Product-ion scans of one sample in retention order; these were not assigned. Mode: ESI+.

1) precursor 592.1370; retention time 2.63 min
136.0629(100.0)
152.0564(60.6)
216.0847(46.1)
112.0503(39.4)
332.0805(29.0)
192.0781(27.2)
492.0707(25.8)
217.0861(24.1)
425.0721(23.9)
96.0301(19.7)
348.0697(18.5)
412.0941(18.0)
394.9554(17.3)
412.0414(16.4)
426.0738(15.7)
119.0390(15.5)
312.0343(15.5)
174.0389(15.2)
589.2743(15.2)
189.0978(15.0)
63.9889(14.8)
232.0764(14.5)

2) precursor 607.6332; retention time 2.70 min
136.0607(100.0)
152.0580(62.2)
174.0450(30.4)
232.0806(29.7)
153.0625(18.2)
207.0766(15.7)
189.0894(15.0)
539.0222(14.5)
135.0365(13.8)
151.8260(13.4)
312.1185(13.4)
112.0486(13.1)
161.0517(13.1)
512.0422(13.1)
81.0302(12.9)
481.0435(12.9)
399.1902(12.7)
497.2172(12.7)
466.1881(12.4)
524.2092(12.4)
412.9655(12.2)
499.2805(12.0)

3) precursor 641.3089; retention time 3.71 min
455.2178(100.0)
283.1518(81.5)
116.0926(79.3)
332.9469(78.3)
540.2733(76.1)
456.2314(75.0)
334.1469(73.9)
395.2557(73.9)
467.2012(73.9)
168.0663(72.8)
478.2394(72.8)
498.1522(72.8)
523.1944(72.8)
101.0737(71.7)
494.7907(70.7)
492.8956(68.5)
177.0959(67.4)
217.0824(63.0)
221.1341(62.0)
269.8647(62.0)
631.3743(62.0)
247.1148(60.9)

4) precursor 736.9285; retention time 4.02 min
644.0123(100.0)
213.1231(47.3)
645.0164(19.2)
312.1963(14.2)
410.2394(12.3)
232.1006(11.9)
646.0164(11.7)
185.0559(10.3)
211.1515(10.3)
605.0369(9.8)
647.9901(9.7)
693.1749(9.4)
214.1282(9.2)
315.1002(9.2)
87.1039(8.8)
547.2028(8.8)
115.0386(8.6)
169.0805(8.3)
195.0910(8.3)
478.8437(8.3)
628.9539(8.3)
591.4573(8.1)

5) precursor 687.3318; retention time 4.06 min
229.1558(100.0)
120.0823(16.5)
212.0978(15.6)
467.4980(15.4)
289.1216(14.9)
447.2168(14.7)
230.1582(14.5)
619.2657(14.5)
309.1547(14.3)
212.1436(13.8)
247.1272(13.8)
263.1005(13.8)
411.1617(13.8)
253.1353(13.6)
481.9070(13.6)
440.1281(13.1)
455.2185(12.7)
544.2916(12.5)
678.1846(12.5)
217.0765(12.2)
288.1388(12.2)
385.1605(12.2)

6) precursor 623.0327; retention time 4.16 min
540.0095(100.0)
623.0328(100.0)
477.9870(53.1)
558.0126(35.0)
475.9932(24.5)
541.0040(23.9)
393.9684(23.0)
413.9767(18.1)
331.9556(16.1)
395.9631(15.8)
415.9782(15.3)
191.9582(14.7)
287.9453(11.7)
455.9906(11.0)
272.9301(10.5)
351.9608(10.4)
290.9192(9.9)
457.9875(9.4)
274.9265(9.1)
247.9301(8.8)
374.1031(8.6)
559.0207(8.3)

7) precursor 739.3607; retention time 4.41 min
644.0117(100.0)
229.1394(18.6)
645.0246(17.8)
132.1026(13.3)
208.1382(12.9)
298.1777(12.9)
129.1049(12.5)
327.2084(11.7)
115.0354(11.2)
587.9243(11.2)
317.6851(10.8)
473.2794(10.8)
398.1620(9.9)
447.7592(9.9)
677.9878(9.9)
681.3719(9.9)
281.1418(9.7)
482.7758(9.7)
604.0793(9.5)
574.9919(9.3)
496.3132(9.1)
159.0925(8.9)

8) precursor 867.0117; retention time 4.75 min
473.2732(100.0)
474.2794(21.7)
573.3447(16.6)
112.0525(15.6)
644.0025(15.6)
233.1678(14.3)
572.3457(14.3)
630.8701(14.1)
805.4232(12.7)
132.0990(12.3)
447.9232(11.5)
622.0388(11.5)
200.1349(11.1)
606.7596(11.1)
738.9315(11.1)
583.3157(10.4)
581.3297(10.2)
851.3963(10.2)
597.8223(10.0)
701.3323(10.0)
646.8272(9.8)
709.3675(9.8)

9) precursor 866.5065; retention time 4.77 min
473.2769(100.0)
474.2783(35.1)
573.3460(13.6)
383.4460(11.9)
377.1892(9.5)
731.2089(8.8)
242.1127(8.5)
246.0630(8.5)
200.1379(8.1)
475.2792(8.1)
516.7853(7.7)
555.3338(7.7)
570.3445(7.7)
289.0089(7.5)
603.0248(7.5)
425.2184(7.2)
444.2205(7.1)
551.2004(7.1)
586.0029(7.1)
856.3924(7.1)
135.0051(6.9)
301.1475(6.9)

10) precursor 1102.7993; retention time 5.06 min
562.8948(100.0)
564.8900(59.7)
540.9136(56.8)
560.8954(49.9)
563.8956(29.4)
542.9086(29.1)
543.9169(17.7)
561.8957(17.0)
541.9091(16.2)
566.8940(9.7)
285.1251(9.4)
566.2255(9.4)
482.9245(9.3)
339.2585(8.9)
565.0083(8.9)
264.2284(8.6)
758.7361(8.6)
584.8838(8.3)
950.7146(8.3)
195.0937(7.9)
538.9185(7.8)
542.9672(7.6)

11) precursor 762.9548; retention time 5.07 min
670.9097(100.0)
672.9026(45.8)
668.9088(31.1)
671.9124(28.9)
614.8866(27.6)
596.8684(24.9)
669.9066(23.1)
632.8788(22.4)
686.8927(20.9)
578.8603(20.2)
612.8834(17.6)
598.8940(17.3)
673.9144(17.3)
581.8803(16.7)
615.8782(16.2)
616.8826(16.2)
675.0190(14.7)
598.0889(14.0)
613.9012(13.1)
326.1839(12.7)
184.0782(12.4)
414.2383(12.4)

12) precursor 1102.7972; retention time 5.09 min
562.8916(100.0)
560.8981(70.4)
542.9131(56.9)
564.8964(48.6)
563.8939(48.4)
540.9100(36.0)
565.9030(18.3)
561.8948(17.0)
586.8583(16.7)
501.9568(16.3)
713.2576(15.6)
972.9755(13.8)
375.2488(13.5)
553.5397(13.3)
566.8875(12.8)
543.9291(12.6)
640.8439(12.6)
689.0247(12.6)
882.7798(12.2)
197.1229(11.9)
142.9386(11.7)
186.1172(11.7)

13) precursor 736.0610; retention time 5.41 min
644.0104(100.0)
120.0801(17.7)
466.1449(17.7)
644.9528(17.5)
645.0184(15.1)
573.0248(14.4)
199.1111(13.7)
599.5197(13.4)
497.2567(13.2)
644.8665(13.2)
257.1263(13.0)
503.7407(13.0)
601.9265(12.7)
681.3613(12.7)
485.2815(12.5)
412.2102(11.7)
606.0154(11.7)
294.1788(11.5)
564.9733(11.5)
118.9696(11.3)
261.1840(11.3)
577.0814(11.3)

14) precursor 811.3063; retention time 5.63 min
425.1352(100.0)
426.1398(22.4)
427.1326(14.5)
208.0951(5.8)
177.0509(5.7)
125.0046(5.6)
307.1900(5.5)
298.0232(5.1)
470.6881(5.1)
564.3640(5.1)
514.2799(4.9)
410.1545(4.7)
420.7785(4.7)
409.1594(4.6)
678.9455(4.6)
184.0730(4.5)
552.9890(4.3)
708.0286(4.3)
207.0641(4.2)
373.1960(4.2)
412.9088(4.2)
740.8889(4.2)

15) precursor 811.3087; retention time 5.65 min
425.1328(100.0)
426.1322(29.0)
115.0370(14.1)
159.0624(14.1)
429.3148(13.6)
644.0344(13.6)
215.1362(13.1)
718.0663(12.7)
605.5507(12.2)
705.9567(12.2)
371.2248(12.0)
379.8924(12.0)
300.1684(11.6)
266.9240(11.3)
345.2052(11.3)
184.0784(10.9)
251.8811(10.9)
428.1470(10.9)
433.1414(10.9)
661.0656(10.4)
252.0926(10.2)
401.2300(10.2)

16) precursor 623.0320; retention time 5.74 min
623.0329(100.0)
540.0054(84.3)
558.0106(53.4)
477.9879(39.9)
415.9713(24.9)
457.9826(19.6)
455.9871(16.5)
393.9734(14.5)
475.9979(12.6)
541.0085(12.2)
131.0055(12.1)
269.9406(12.0)
333.9501(11.9)
268.9906(11.6)
254.9236(11.1)
204.9900(10.9)
413.9787(10.7)
287.9506(10.6)
331.9467(10.5)
282.2818(10.0)
351.9638(10.0)
559.0129(9.7)

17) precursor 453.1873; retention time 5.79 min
453.1874(100.0)
319.1265(11.0)
169.0433(10.0)
134.0756(9.8)
122.9924(9.7)
155.0066(9.7)
238.1600(9.2)
185.0692(8.3)
322.9357(8.3)
256.1483(8.0)
338.2559(7.9)
410.3230(7.9)
95.9482(7.4)
120.0821(7.3)
133.0670(7.3)
233.1009(7.3)
345.2527(7.3)
304.1278(7.0)
182.8907(6.8)
290.9242(6.8)
318.9152(6.7)
413.9105(6.5)

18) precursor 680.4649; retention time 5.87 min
680.4626(100.0)
375.9236(72.8)
203.1213(54.4)
526.7607(52.6)
321.1169(51.8)
453.2059(50.0)
678.0807(50.0)
170.9650(49.1)
333.7272(49.1)
471.7841(46.5)
100.9438(45.6)
554.2330(45.6)
415.1900(43.8)
123.0454(43.0)
341.2646(43.0)
351.2106(43.0)
546.0225(43.0)
392.1477(41.2)
622.0419(40.3)
112.0504(38.6)
379.0211(38.6)
505.3481(38.6)

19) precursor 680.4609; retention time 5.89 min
680.4650(100.0)
146.9956(43.2)
259.1319(43.2)
125.0268(38.7)
107.0490(38.1)
115.0753(38.1)
145.0571(38.1)
533.0479(34.8)
555.0850(34.2)
552.1664(33.6)
166.1595(32.9)
164.9293(32.3)
368.9188(32.3)
101.0577(31.6)
451.1388(31.0)
454.8874(31.0)
551.3306(30.3)
627.0013(30.3)
358.2227(29.7)
135.0373(28.4)
438.1949(28.4)
594.3422(28.4)

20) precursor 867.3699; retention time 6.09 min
453.1659(100.0)
454.1692(28.1)
437.1912(11.9)
455.1685(8.8)
438.1942(4.7)
455.1033(3.1)

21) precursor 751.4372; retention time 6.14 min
437.1923(100.0)
438.2007(32.1)
453.1631(16.4)
308.2986(16.1)
559.1008(15.9)
617.9793(15.9)
229.1180(15.4)
402.3412(15.4)
333.2005(14.2)
131.0045(12.8)
497.0080(12.8)
748.0366(12.8)
418.2574(12.0)
528.8015(11.8)
200.1010(11.6)
410.0977(11.6)
441.7554(11.6)
730.1329(11.1)
338.0732(10.8)
551.2834(10.8)
566.8974(10.8)
694.9498(10.8)

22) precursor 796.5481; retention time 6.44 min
796.5464(100.0)
184.1079(31.2)
759.4321(30.3)
117.0950(29.1)
109.0968(25.4)
456.7206(25.0)
720.5074(24.2)
371.1594(22.9)
608.9597(22.9)
249.0872(22.1)
788.4531(22.1)
655.1140(20.9)
234.1706(20.5)
616.2759(20.5)
383.2704(20.1)
578.0126(20.1)
646.9278(19.7)
486.1925(19.3)
184.0729(18.8)
142.1201(18.4)
611.2232(18.4)
739.0769(18.4)

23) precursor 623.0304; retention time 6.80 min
623.0311(100.0)
540.0063(81.0)
558.0133(39.0)
477.9897(35.7)
393.9701(35.2)
475.9926(21.2)
455.9840(19.6)
413.9795(16.4)
457.9860(15.6)
331.9584(12.8)
559.0219(11.7)
291.9345(11.4)
541.0026(9.7)
415.9767(8.3)
247.9432(8.2)
289.9419(8.1)
248.9239(7.8)
229.9234(7.7)
427.1011(7.7)
606.0538(7.7)
135.9256(7.5)
228.9585(7.4)

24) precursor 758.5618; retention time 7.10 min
184.0736(100.0)
185.0766(20.8)
125.1003(13.0)
90.9620(11.4)
286.1469(11.2)
155.1185(10.9)
184.8831(10.9)
104.1079(10.7)
229.1425(10.2)
236.9472(9.3)
440.2491(9.3)
238.7928(9.0)
249.0624(9.0)
129.1027(8.8)
409.1207(8.8)
248.0784(8.5)
187.1849(8.0)
633.6194(8.0)
186.0715(7.8)
200.0985(7.8)
283.0349(7.8)
372.7432(7.8)

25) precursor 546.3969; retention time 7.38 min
487.2784(100.0)
104.1075(39.9)
146.9820(37.6)
341.3009(37.4)
488.2832(30.1)
291.2354(20.5)
492.9663(16.9)
302.1623(15.7)
132.0054(14.6)
247.2100(14.4)
265.0986(14.4)
333.1283(13.6)
123.0410(13.4)
517.3454(13.4)
164.9906(13.1)
221.1418(12.9)
239.1184(12.9)
364.9018(12.9)
267.1903(12.7)
299.2220(12.7)
104.9899(12.5)
342.3561(12.3)

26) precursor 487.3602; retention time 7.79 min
487.3602(100.0)
305.2592(12.2)
327.0607(12.2)
98.1178(12.0)
410.3717(12.0)
176.9926(11.6)
385.0900(11.6)
228.1172(10.7)
211.2121(10.5)
136.0811(9.9)
211.0850(9.5)
308.9693(9.0)
260.1344(8.8)
284.1125(8.8)
356.2839(8.8)
397.1509(8.8)
264.1187(8.6)
359.6726(8.6)
343.1914(8.2)
149.9944(8.0)
377.3663(7.6)
485.2243(7.6)

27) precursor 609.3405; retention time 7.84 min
609.3382(100.0)
184.0692(21.8)
467.3792(17.0)
321.2343(16.4)
370.1723(15.3)
240.0323(13.8)
488.9846(13.6)
104.1078(12.5)
355.2343(12.5)
312.2557(12.3)
425.3944(12.3)
277.2159(12.1)
427.9073(11.9)
155.0293(11.6)
264.2837(11.4)
365.1449(11.4)
422.3741(11.4)
460.2197(11.4)
129.0553(11.0)
309.0184(11.0)
322.2043(11.0)
383.2006(10.8)

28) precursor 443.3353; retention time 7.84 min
443.3337(100.0)
283.2627(22.3)
235.2519(15.7)
155.0268(14.7)
336.1866(14.1)
142.9556(13.7)
441.4760(13.1)
202.1083(12.1)
341.3307(11.9)
261.1744(11.7)
189.0771(11.5)
440.3907(11.5)
230.1606(11.3)
266.0381(10.9)
166.9831(10.7)
207.0183(10.7)
362.1086(10.5)
109.1011(10.3)
340.3136(10.1)
424.3209(10.1)
97.0633(9.9)
361.2882(9.7)

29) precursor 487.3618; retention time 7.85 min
487.3598(100.0)
343.2222(17.1)
184.0730(11.1)
371.1609(10.7)
228.2375(10.2)
310.1656(10.2)
118.0866(9.8)
388.8050(8.5)
360.1820(8.4)
333.1683(8.0)
175.1174(7.8)
347.2136(7.8)
244.1144(7.5)
485.2860(7.5)
344.2235(7.1)
442.2825(7.1)
281.0051(6.5)
213.0885(5.8)
372.1714(5.6)
179.0642(5.5)
242.9112(4.7)
429.2613(4.5)

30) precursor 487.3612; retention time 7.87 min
487.3616(100.0)
260.2565(14.2)
248.1566(12.0)
198.1070(11.3)
391.1998(11.3)
281.0319(10.4)
317.2141(10.0)
321.2666(10.0)
259.1673(9.6)
111.0951(9.5)
256.0024(9.5)
336.1940(9.3)
221.1520(9.1)
225.1578(8.9)
247.1337(7.3)
447.3345(7.3)
485.3299(7.3)
358.3095(7.1)
478.5136(7.1)
207.1242(6.7)
414.2713(6.5)
431.1539(6.5)

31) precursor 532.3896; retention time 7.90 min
532.3923(100.0)
309.2314(52.9)
131.0728(50.4)
277.1031(50.4)
235.0962(49.6)
123.1159(48.8)
407.3089(48.8)
117.0907(47.1)
273.1794(47.1)
279.1187(44.6)
410.7664(43.8)
167.9193(41.3)
339.9657(41.3)
444.0397(41.3)
459.2774(41.3)
175.1383(40.5)
264.1607(38.8)
157.1227(38.0)
366.2470(38.0)
489.3623(36.4)
524.3184(34.7)
305.2522(33.1)

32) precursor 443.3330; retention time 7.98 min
443.3349(100.0)
123.0454(9.6)
101.0217(8.7)
142.9413(8.6)
152.0979(8.6)
263.1344(8.6)
379.3113(7.5)
409.1486(7.5)
120.1520(7.1)
124.0751(7.0)
125.0002(7.0)
341.3177(6.9)
97.1084(6.5)
340.9672(6.5)
372.2941(6.5)
408.9838(6.4)
284.2701(6.2)
328.9942(6.2)
339.8412(6.1)
300.2855(6.0)
340.0062(5.8)
382.1933(5.8)

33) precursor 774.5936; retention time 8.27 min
184.0723(100.0)
631.5637(31.0)
185.0764(17.0)
131.0728(14.4)
443.1938(12.3)
341.3157(11.9)
282.2825(11.7)
520.2629(11.5)
535.2298(11.3)
411.3990(11.1)
528.5593(11.1)
475.2529(10.9)
774.5898(10.9)
204.0798(10.5)
247.2396(10.5)
355.0616(10.5)
591.5459(10.5)
252.2628(10.3)
321.2804(10.3)
676.3885(10.3)
629.5670(10.1)
633.5826(10.1)

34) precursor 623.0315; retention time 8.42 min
623.0295(100.0)
540.0040(84.8)
477.9934(66.4)
558.0134(46.4)
184.0732(40.1)
393.9732(20.4)
415.9792(20.0)
329.9571(19.0)
621.4188(17.7)
331.9500(16.9)
395.9591(16.6)
264.2674(13.6)
291.9366(13.4)
347.9695(13.4)
290.9211(13.1)
455.9904(13.1)
185.0737(12.8)
104.1037(12.6)
464.7166(12.3)
227.9612(12.1)
475.9876(11.9)
541.0101(11.4)

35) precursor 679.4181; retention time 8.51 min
679.4150(100.0)
677.4106(15.6)
184.0761(10.9)
323.1840(8.5)
401.2302(6.6)
663.4575(6.5)
324.1893(6.0)
160.0741(4.8)
280.7249(4.8)
677.3423(4.7)
351.2448(4.6)
551.3273(4.6)
537.5312(4.3)
439.2438(4.1)
629.6367(4.1)
465.2907(3.9)
536.4922(3.9)
425.2697(3.8)
322.2324(3.7)
595.2629(3.7)
299.2492(3.7)
324.2231(3.7)

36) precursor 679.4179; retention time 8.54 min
679.4178(100.0)
184.0722(29.4)
551.3232(22.4)
495.2630(12.3)
379.2812(12.2)
353.2643(12.1)
325.2122(11.0)
608.3857(10.6)
664.4523(9.3)
265.2730(8.5)
677.3920(8.3)
427.9848(8.2)
265.3054(7.2)
336.2226(7.2)
433.9437(7.1)
380.2483(6.9)
179.1012(6.7)
150.0624(6.5)
322.2719(6.3)
363.2589(6.3)
264.2630(6.2)
323.2251(6.2)

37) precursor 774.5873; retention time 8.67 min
184.0739(100.0)
631.5664(15.1)
566.5196(11.2)
418.1320(11.1)
205.1065(10.8)
115.0797(10.6)
552.1807(10.2)
575.4781(10.2)
630.6555(10.2)
155.0046(10.0)
60.9164(9.4)
616.5084(9.4)
189.0716(9.1)
602.5364(9.1)
612.6202(8.8)
183.2029(8.3)
576.5516(8.3)
525.3885(8.2)
677.6307(8.2)
579.8781(8.0)
592.5701(8.0)
352.3143(7.9)

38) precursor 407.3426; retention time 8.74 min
407.3430(100.0)
264.2681(61.3)
184.0736(37.6)
265.2704(18.7)
228.2045(15.8)
405.3133(13.1)
121.1061(13.0)
185.0777(12.3)
216.7809(11.5)
159.0398(11.4)
314.8746(11.0)
202.1083(10.8)
145.0428(10.1)
280.1394(10.1)
173.0690(9.9)
193.0558(9.9)
120.9880(9.8)
377.2546(9.6)
398.4675(9.6)
178.0946(9.4)
265.1343(8.9)
373.2345(8.9)

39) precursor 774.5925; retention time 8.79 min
184.0741(100.0)
185.0810(19.7)
774.5822(15.7)
264.2652(14.0)
135.0811(10.5)
632.5733(9.6)
117.0928(8.9)
262.2289(8.9)
305.1897(8.5)
718.0923(8.3)
172.0870(8.1)
440.8327(8.1)
149.1338(8.0)
315.1460(8.0)
603.5170(8.0)
145.1049(7.9)
183.9461(7.9)
313.2763(7.9)
637.5327(7.9)
675.6342(7.9)
617.5125(7.6)
761.4493(7.6)

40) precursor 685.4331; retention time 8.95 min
685.4313(100.0)
496.2773(13.6)
543.5028(12.2)
451.2061(11.5)
409.1845(11.3)
185.8897(11.2)
176.9926(11.0)
184.0743(10.8)
186.0713(10.8)
171.0611(10.7)
536.2881(10.7)
146.0018(10.0)
118.0887(9.8)
449.3038(9.8)
227.2743(9.6)
432.2520(9.6)
292.2924(9.1)
164.1057(8.6)
347.1652(8.6)
649.5900(8.6)
553.3303(8.4)
157.0803(8.2)

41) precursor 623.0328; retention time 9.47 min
623.0286(100.0)
540.0076(97.0)
264.2690(42.3)
477.9944(42.1)
475.9993(40.0)
455.9905(30.2)
265.2780(26.9)
478.9867(26.3)
331.9460(25.8)
331.9818(20.9)
393.9643(20.1)
253.2653(19.9)
558.0139(19.9)
415.9707(16.2)
540.0664(14.5)
541.0056(12.4)
621.4237(12.4)
296.2960(11.4)
582.0870(10.8)
336.3469(10.6)
101.0716(10.4)
117.0670(10.4)

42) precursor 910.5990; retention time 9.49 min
577.5197(100.0)
162.0784(55.4)
578.5167(51.8)
910.6060(29.6)
208.0060(14.8)
283.0221(13.8)
575.4889(12.4)
102.0914(12.0)
334.0924(12.0)
783.5988(11.9)
387.2070(11.7)
305.9839(11.5)
342.3000(11.4)
117.0906(10.8)
313.2765(10.8)
487.5916(10.8)
167.1860(10.7)
461.2433(10.3)
339.2890(10.2)
341.3108(10.2)
683.4899(10.0)
340.2919(9.8)

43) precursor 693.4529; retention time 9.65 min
693.4509(100.0)
551.4952(39.7)
691.5090(37.5)
211.0974(19.4)
265.2536(17.6)
549.4829(15.0)
438.2123(13.2)
505.3404(12.4)
310.2719(11.5)
263.1179(10.5)
553.5001(10.3)
57.0272(10.2)
184.0767(10.0)
213.1142(9.9)
476.3105(9.6)
227.1310(9.3)
282.2856(9.3)
569.3989(9.3)
286.1799(9.1)
353.2508(9.1)
185.0827(9.0)
305.1686(9.0)

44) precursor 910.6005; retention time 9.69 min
577.5156(100.0)
162.0750(88.0)
578.5192(65.8)
313.2716(37.4)
283.0234(14.2)
579.5269(12.5)
283.9951(12.3)
339.2846(11.2)
103.0739(8.6)
266.2616(8.1)
335.1011(7.9)
163.0787(7.7)
288.9849(7.6)
131.0819(7.4)
173.1290(7.4)
432.2148(7.3)
135.0811(7.0)
144.0699(7.0)
489.2523(7.0)
375.1953(6.9)
269.0878(6.8)
346.1918(6.8)

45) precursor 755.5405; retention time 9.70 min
184.0724(100.0)
186.1201(17.9)
752.5074(8.7)
175.1320(8.5)
87.0445(8.5)
117.0925(8.3)
753.5750(8.0)
291.2280(6.9)
753.5193(6.9)
164.0064(5.5)
698.4859(5.4)
495.3654(5.3)
565.5127(5.3)
660.6102(4.9)
124.9112(4.9)
339.2916(4.6)
187.1330(4.5)
271.2083(4.5)
213.1579(4.4)
617.4855(4.4)
696.5256(4.4)
755.5383(4.4)

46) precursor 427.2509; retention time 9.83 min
179.0029(100.0)
194.9961(70.8)
198.9911(49.5)
197.0105(46.2)
213.0081(39.6)
164.9855(37.9)
214.9857(36.5)
427.2487(28.5)
199.9881(24.7)
210.9902(24.7)
180.9801(23.4)
180.0003(23.2)
229.0029(23.1)
281.0661(22.2)
195.9946(17.2)
198.0131(15.4)
181.9814(14.6)
247.0617(13.5)
247.0076(12.6)
265.0733(12.4)
182.9906(12.3)
267.1219(11.6)

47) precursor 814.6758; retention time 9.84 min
184.0731(100.0)
264.2675(16.4)
634.6110(11.3)
617.6086(10.1)
616.6080(9.0)
282.2798(5.7)
796.6638(4.9)
673.6140(4.8)
604.6183(4.6)
265.2708(4.4)
370.3658(3.9)
635.6127(3.8)
264.3287(3.6)
252.2697(3.6)
185.0750(3.5)
797.6558(3.3)
371.3624(3.2)
812.6179(3.1)
164.9931(3.0)
244.1301(3.0)
587.9285(3.0)
627.5438(3.0)

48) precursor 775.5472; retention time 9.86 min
184.0736(100.0)
117.0924(60.8)
186.1236(47.9)
291.2109(39.3)
756.5687(28.5)
215.1441(22.9)
175.1329(21.9)
157.1002(21.1)
413.2713(18.8)
633.5963(17.6)
233.1758(16.9)
273.2055(16.3)
757.5528(14.5)
157.1193(13.6)
118.0939(13.2)
302.2086(13.2)
675.6278(13.2)
87.0426(12.8)
663.4586(12.8)
115.0770(12.2)
247.1201(12.2)
389.2494(12.2)

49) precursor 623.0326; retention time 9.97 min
623.0344(100.0)
540.0059(77.1)
455.9828(48.9)
264.2691(46.3)
477.9883(43.6)
475.9883(33.1)
558.0126(30.2)
331.9627(24.0)
351.9675(23.8)
265.2720(22.7)
620.3627(21.9)
541.0013(20.2)
621.4304(18.5)
415.9826(17.8)
233.9851(16.9)
393.9713(16.1)
479.0171(15.7)
143.0173(15.4)
333.9596(15.4)
413.9920(15.0)
441.2506(14.0)
311.9465(13.7)

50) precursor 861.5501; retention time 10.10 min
415.1764(100.0)
527.2986(87.0)
637.3028(39.6)
471.2375(37.1)
472.2418(36.0)
675.3492(35.3)
563.2269(30.1)
581.2479(27.6)
528.2959(27.1)
264.2669(24.6)
184.0717(22.8)
583.3572(21.9)
582.2286(20.7)
676.3415(20.3)
620.3018(19.4)
529.2983(18.5)
619.2874(17.5)
158.1308(17.1)
731.4062(16.4)
693.3712(15.5)
178.1181(15.3)
603.5419(15.3)

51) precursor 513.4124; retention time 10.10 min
513.4109(100.0)
283.2597(10.8)
473.2740(10.0)
99.1185(8.0)
511.5078(7.5)
186.1443(7.1)
511.3452(6.4)
165.1257(6.2)
275.2825(6.2)
368.3952(6.2)
119.0366(6.1)
153.0503(6.1)
185.0854(6.1)
256.2850(6.1)
255.2962(5.7)
318.7802(5.7)
392.1194(5.7)
256.2609(5.4)
339.2802(5.4)
457.2809(5.2)
484.3745(5.2)
284.2792(5.1)

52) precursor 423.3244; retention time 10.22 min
423.3242(100.0)
407.2908(14.9)
138.0903(12.2)
156.0968(9.8)
89.0607(6.9)
111.1031(6.6)
409.3969(6.3)
408.1831(6.1)
213.0589(5.9)
358.1579(5.8)
239.1547(5.7)
419.6849(5.7)
185.0717(5.5)
311.1458(5.5)
183.1459(5.0)
408.2915(5.0)
409.3004(5.0)
132.1009(4.9)
200.2131(4.9)
370.7108(4.8)
305.1058(4.4)
351.2246(4.4)

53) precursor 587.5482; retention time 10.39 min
587.5485(100.0)
585.4650(7.5)
585.5105(4.1)
543.3602(4.0)
545.3611(3.9)
225.1128(3.8)
546.3578(3.8)
364.1837(3.7)
584.3615(3.7)
157.1189(3.7)
187.1409(3.6)
328.2800(3.5)
171.0296(3.4)
426.4068(3.4)
452.1054(3.4)
361.1552(3.3)
208.1380(3.2)
280.2985(3.2)
527.4305(3.2)
99.0789(3.1)
519.4580(3.1)
289.0588(3.1)

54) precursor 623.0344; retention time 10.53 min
623.0322(100.0)
540.0022(79.9)
264.2737(33.0)
558.0187(24.3)
475.9926(23.9)
477.9897(21.6)
455.9921(17.2)
265.2718(14.1)
393.9699(13.9)
252.2709(13.6)
255.3031(13.6)
559.0262(12.5)
292.9221(11.4)
621.4221(11.4)
457.9897(11.3)
306.9461(11.1)
333.9561(10.7)
250.2572(10.6)
541.0378(10.6)
550.4396(10.6)
256.0691(10.1)
123.0256(10.0)

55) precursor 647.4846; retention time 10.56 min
647.4826(100.0)
264.2683(93.9)
262.2537(53.6)
335.2188(22.4)
282.2802(20.4)
265.2701(20.2)
645.3690(18.5)
280.2702(16.9)
630.6083(16.9)
250.2525(16.3)
252.2914(14.3)
253.2732(13.9)
351.7025(13.3)
469.3133(13.3)
535.8881(13.1)
279.7734(12.7)
364.4082(11.5)
644.6304(11.3)
634.0244(11.1)
391.3293(10.9)
645.4559(10.9)
97.1005(10.7)

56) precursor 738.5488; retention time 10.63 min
738.5490(100.0)
184.0729(20.3)
735.4689(7.8)
597.4896(6.9)
164.0105(5.7)
736.4508(5.6)
578.5120(4.9)
120.9680(4.6)
690.4304(3.9)
145.9996(3.7)
593.5334(3.7)
87.1002(3.6)
115.0775(3.5)
323.2399(3.5)
199.1575(3.4)
735.5629(3.4)
109.1052(3.4)
93.8993(3.3)
464.3784(3.3)
689.4853(3.3)
576.5056(3.3)
336.2012(3.2)

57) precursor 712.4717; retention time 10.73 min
264.2689(100.0)
591.3588(36.3)
647.4213(35.7)
575.5049(30.8)
648.4230(28.5)
592.3647(24.7)
518.4984(23.5)
87.0464(18.8)
710.6494(16.5)
506.4959(15.2)
634.3948(15.1)
702.4003(13.9)
282.2748(13.7)
566.3222(13.6)
710.6143(13.3)
536.5014(12.8)
520.5192(11.1)
272.2537(11.0)
565.3185(11.0)
185.1154(10.4)
81.0695(10.2)
252.2666(10.1)

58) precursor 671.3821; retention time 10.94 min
671.3825(100.0)
310.2807(22.9)
313.1829(17.6)
283.2718(17.3)
529.6245(17.1)
87.0470(15.5)
623.3821(15.5)
413.1788(14.8)
113.0626(14.5)
560.3233(14.5)
264.2717(14.3)
669.4298(14.3)
667.6199(13.4)
553.3823(13.1)
389.2357(12.9)
138.1080(12.6)
180.1375(12.4)
611.3997(12.4)
277.1459(12.2)
580.5191(12.2)
347.2316(11.7)
554.3962(11.7)

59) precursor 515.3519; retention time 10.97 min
515.3555(100.0)
283.2679(26.4)
439.1977(11.8)
300.2816(11.5)
183.1380(11.3)
257.2589(11.1)
275.2562(10.6)
513.4122(10.6)
95.0836(10.4)
288.1910(10.3)
191.0294(10.1)
512.5148(9.8)
194.1895(9.6)
318.7933(9.6)
426.7925(8.9)
195.1574(8.8)
412.2782(8.8)
513.5175(8.6)
469.3557(8.1)
284.2898(7.7)
308.1274(7.6)
176.9104(7.1)

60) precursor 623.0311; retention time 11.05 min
540.0044(100.0)
623.0281(89.1)
393.9695(84.9)
475.9971(69.4)
413.9874(61.1)
620.3618(53.4)
477.9931(51.8)
258.1418(45.6)
455.9958(45.1)
621.3942(44.0)
282.2836(38.8)
541.0104(37.3)
620.4387(34.7)
423.3790(34.2)
479.0217(34.2)
287.9482(33.2)
482.8099(33.2)
133.0878(32.6)
207.9859(32.6)
129.0528(32.1)
311.1848(32.1)
311.2921(31.1)

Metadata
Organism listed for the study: Homo sapiens
MS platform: maXis
Preparation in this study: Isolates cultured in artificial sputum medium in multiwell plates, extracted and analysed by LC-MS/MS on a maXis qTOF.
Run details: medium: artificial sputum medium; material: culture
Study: CF Strains ASM Media
Repository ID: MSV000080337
